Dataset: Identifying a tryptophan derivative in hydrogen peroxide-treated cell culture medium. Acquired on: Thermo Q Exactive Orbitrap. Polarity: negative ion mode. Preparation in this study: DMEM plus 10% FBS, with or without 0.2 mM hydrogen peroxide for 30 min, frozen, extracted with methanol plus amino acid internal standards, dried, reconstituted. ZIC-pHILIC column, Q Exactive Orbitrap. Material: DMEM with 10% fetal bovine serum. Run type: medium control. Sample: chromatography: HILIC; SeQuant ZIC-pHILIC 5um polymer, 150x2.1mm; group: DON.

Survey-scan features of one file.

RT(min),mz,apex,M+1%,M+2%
10.71,226.2683,3.4e4,-,-
10.71,243.0769,3.1e4,-,-
10.71,115.4434,2.7e4,-,-
10.71,164.0344,2.6e4,-,-
10.71,135.0747,2.4e4,-,-
10.73,118.0265,1.6e5,-,-
10.73,156.0237,1.4e5,-,-
10.73,286.0725,9.2e4,-,-
10.73,215.2041,9.2e4,-,-
10.73,181.0840,7.6e4,-,-
10.73,698.0811,6.9e4,-,-
10.73,229.0249,6.8e4,-,-
10.73,110.9843,6.7e4,-,-
10.73,94.7787,5.9e4,-,-
10.73,375.1539,5.8e4,-,-
10.73,110.8979,4.9e4,-,-
10.73,187.0968,4.6e4,-,-
10.73,170.0450,4.4e4,-,-
10.73,215.9775,4.3e4,-,-
10.73,250.0929,4.2e4,-,-
10.73,905.0592,4.1e4,-,-
10.73,80.9737,3.7e4,-,-
10.73,129.0182,3.7e4,-,-
10.73,461.7701,3.6e4,-,-
10.73,215.2606,3.4e4,-,-
10.73,157.1309,3.3e4,-,-
10.73,185.0812,3.2e4,-,-
10.73,196.0721,3.1e4,-,-
10.73,823.9395,2.9e4,-,-
10.73,214.1682,2.9e4,-,-
10.73,100.5639,2.7e4,-,-
10.75,217.0861,2.2e5,-,-
10.75,325.1263,2.0e5,-,-
10.75,318.0419,2.0e5,-,-
10.75,166.0380,1.9e5,-,-
10.75,102.0185,1.8e5,-,-
10.75,159.0653,1.6e5,-,-
10.75,98.9832,1.4e5,-,-
10.75,176.8251,1.0e5,-,-
10.75,173.0811,9.7e4,-,-
